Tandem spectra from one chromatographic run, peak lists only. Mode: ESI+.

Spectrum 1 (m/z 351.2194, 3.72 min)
+++, over 25%: [351.215; 349.199]
++, 5 to 25%: [349.156; 299.736; 296.078; 315.203; 121.068; 159.114; 267.155; 141.130; 165.136; 135.123; 193.129; 211.133; 192.122; 207.119; 282.188; 299.206]

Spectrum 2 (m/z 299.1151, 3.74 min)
+++, over 25%: [297.150; 237.091; 257.250; 211.059; 280.141; 107.050; 223.072]
++, 5 to 25%: [202.074; 281.158; 279.136; 115.054; 174.155; 200.092; 151.154; 207.085; 271.083; 194.081; 213.075]

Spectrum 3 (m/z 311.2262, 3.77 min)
+++, over 25%: [193.156; 293.213; 211.169; 155.107; 309.207; 128.107; 276.215; 100.076; 105.072; 173.096; 275.201; 277.177; 171.113; 144.102; 209.115; 154.131; 221.146]
++, 5 to 25%: [93.074]

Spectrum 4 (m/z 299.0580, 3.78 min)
+++, over 25%: [297.056]
++, 5 to 25%: [158.976; 160.974; 202.983; 200.988; 176.039; 109.077; 255.009; 257.006]
+, up to 5%: [161.978]

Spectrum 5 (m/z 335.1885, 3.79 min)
+++, over 25%: [335.184]
++, 5 to 25%: [139.074; 333.171; 163.078; 333.203; 150.060; 206.045; 97.063; 219.096; 223.113; 226.072; 125.097; 317.211; 149.059; 208.107; 228.082; 330.155; 105.032]

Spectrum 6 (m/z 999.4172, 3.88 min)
+++, over 25%: [511.194]
++, 5 to 25%: [512.198; 309.149; 310.152; 513.208; 506.239; 333.111]
+, up to 5%: [335.123; 507.238]

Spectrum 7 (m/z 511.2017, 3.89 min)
+++, over 25%: [509.295; 509.179; 311.161; 310.154; 509.230; 230.071; 491.281; 262.132; 309.150; 319.147; 425.165; 229.155; 256.042; 443.281; 492.253; 137.095; 161.064; 383.138]

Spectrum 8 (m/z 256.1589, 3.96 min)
+++, over 25%: [163.076]
++, 5 to 25%: [105.034; 164.079]
+, up to 5%: [106.038]

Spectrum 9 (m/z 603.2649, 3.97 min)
+++, over 25%: [365.137; 366.141]
++, 5 to 25%: [367.139; 261.108; 573.677; 365.197; 463.019; 157.104; 272.199; 456.951; 472.034; 221.119; 384.126; 600.064; 115.048; 171.119; 311.129; 363.215]

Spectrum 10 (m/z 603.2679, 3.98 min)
+++, over 25%: [365.136; 367.137]
++, 5 to 25%: [261.109; 366.141; 433.148; 168.054; 242.125; 151.073; 369.229; 586.341; 328.182; 601.337; 374.212; 567.328; 289.141; 393.152; 117.063; 167.104]

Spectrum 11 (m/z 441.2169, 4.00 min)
+++, over 25%: [425.311; 175.134; 439.241; 292.103; 426.318; 213.064; 117.092; 97.104; 251.152; 322.148; 331.156; 354.229; 343.222; 142.136; 306.131; 195.121; 317.218; 102.052]

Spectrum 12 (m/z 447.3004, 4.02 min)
+++, over 25%: [261.111; 291.155; 327.667; 129.075; 149.056; 243.122; 286.160; 295.187; 209.158; 414.252; 433.195; 335.181; 411.934; 414.216; 445.299; 146.095; 197.122; 113.060]

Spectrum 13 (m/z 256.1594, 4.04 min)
+++, over 25%: [163.076; 105.034]
++, 5 to 25%: [164.078; 239.127; 117.091]
+, up to 5%: [197.081; 123.043]

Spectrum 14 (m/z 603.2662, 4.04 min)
+++, over 25%: [365.135; 366.141]
++, 5 to 25%: [261.111; 262.113; 283.076; 310.189; 365.189; 121.030; 105.072; 153.054; 237.120; 256.137; 348.178; 460.182; 569.332; 600.247; 113.069; 173.101]

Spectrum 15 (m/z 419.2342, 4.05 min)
+++, over 25%: [401.217; 227.129; 213.113; 245.138; 383.207; 402.222; 231.123]
++, 5 to 25%: [175.096; 246.147; 215.122; 261.110; 157.087; 228.135; 384.216; 417.228; 403.220; 417.149; 302.167]

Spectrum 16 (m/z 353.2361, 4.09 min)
+++, over 25%: [351.216; 335.219; 159.114; 168.113; 341.228; 333.214; 134.104; 191.147; 338.208; 351.154; 175.119; 208.116; 239.121; 101.020; 220.097; 335.275]
++, 5 to 25%: [263.082]

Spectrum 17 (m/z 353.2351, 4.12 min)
+++, over 25%: [353.230]
++, 5 to 25%: [351.217; 282.172; 195.095; 293.222; 133.095; 333.225; 350.159; 116.067; 142.082; 144.086; 239.019; 293.171; 101.060; 181.099; 183.141; 323.098; 351.291]

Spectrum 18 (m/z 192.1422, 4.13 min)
+++, over 25%: [119.049; 120.053; 135.115; 130.980]
++, 5 to 25%: [109.104; 116.975; 105.033; 167.071; 173.133; 167.971; 175.147]

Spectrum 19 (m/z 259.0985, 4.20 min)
+++, over 25%: [257.249; 163.081; 95.085; 101.046]
++, 5 to 25%: [253.022; 165.126; 137.093; 176.997; 204.057; 209.118; 183.031; 214.014; 257.150; 139.074; 164.078]

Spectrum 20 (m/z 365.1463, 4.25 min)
+++, over 25%: [209.109; 214.127; 224.139; 137.102; 347.151; 198.075; 339.156; 218.131; 363.218; 179.048; 293.065; 316.209; 347.088; 241.200; 275.165; 302.036]

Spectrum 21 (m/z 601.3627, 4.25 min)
+++, over 25%: [283.170; 107.050; 284.173]
++, 5 to 25%: [189.127; 147.080]
+, up to 5%: [108.053; 365.134]

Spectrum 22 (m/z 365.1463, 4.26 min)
+++, over 25%: [169.985; 170.065; 205.092; 165.088; 203.045; 276.093; 320.142; 151.110; 195.173; 279.097; 363.177; 105.070; 206.107; 320.260; 363.148]

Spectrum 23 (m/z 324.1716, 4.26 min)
+++, over 25%: [285.278; 289.171; 119.088; 197.120; 249.129; 304.158; 170.073; 135.116; 179.106; 125.102; 135.077; 139.076; 283.169; 303.291; 267.265]
++, 5 to 25%: [291.194; 307.197; 287.170]

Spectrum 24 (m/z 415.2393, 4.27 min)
+++, over 25%: [171.105; 227.127; 397.219; 189.113; 125.099]
++, 5 to 25%: [399.239; 355.113; 107.086; 261.111; 273.134; 245.124; 177.084; 258.127; 380.212; 395.253; 98.108; 190.110; 203.022]

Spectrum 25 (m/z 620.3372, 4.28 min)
+++, over 25%: [323.162; 320.153; 320.656; 357.134; 283.171; 617.357]
++, 5 to 25%: [470.242; 339.126; 284.172; 107.049; 470.739; 324.165; 311.146; 618.302; 297.204; 507.208; 358.141; 391.231]

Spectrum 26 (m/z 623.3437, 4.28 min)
+++, over 25%: [323.163; 320.152; 320.657; 324.165]
++, 5 to 25%: [357.133; 267.089; 283.165; 339.124; 355.120; 450.759; 133.085; 311.153; 621.398; 251.094; 358.143; 188.081; 115.065; 168.105]

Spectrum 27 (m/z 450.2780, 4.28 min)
+++, over 25%: [415.232; 245.138; 227.127; 416.232; 397.223]
++, 5 to 25%: [228.132; 125.096; 417.237; 107.084; 246.143; 398.223; 189.109; 434.257; 111.055; 399.246; 199.137; 255.228; 433.242]

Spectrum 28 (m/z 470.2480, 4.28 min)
+++, over 25%: [320.154; 227.060; 263.081; 245.070; 283.092; 301.097; 259.081; 261.108]
++, 5 to 25%: [337.116; 357.130; 435.279; 209.044; 467.227; 112.075; 227.129; 332.163; 170.065; 199.224]

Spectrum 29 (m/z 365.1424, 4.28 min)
+++, over 25%: [243.094; 363.181; 189.168; 223.100; 275.086; 320.196; 105.072; 224.067; 117.065; 187.066; 363.213]

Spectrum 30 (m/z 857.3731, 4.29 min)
+++, over 25%: [455.226; 456.230]
++, 5 to 25%: [457.232; 129.069; 483.265; 632.402; 471.189; 152.091; 223.119; 302.084; 153.088; 98.974; 113.058; 165.095; 308.033; 652.061; 796.198; 792.472]

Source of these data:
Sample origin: Homo sapiens
MS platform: maXis
Preparation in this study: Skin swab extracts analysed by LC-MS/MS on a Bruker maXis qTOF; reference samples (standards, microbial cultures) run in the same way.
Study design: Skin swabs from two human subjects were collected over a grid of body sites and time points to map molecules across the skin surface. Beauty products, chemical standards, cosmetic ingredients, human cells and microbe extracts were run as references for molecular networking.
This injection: material: skin swab
Study: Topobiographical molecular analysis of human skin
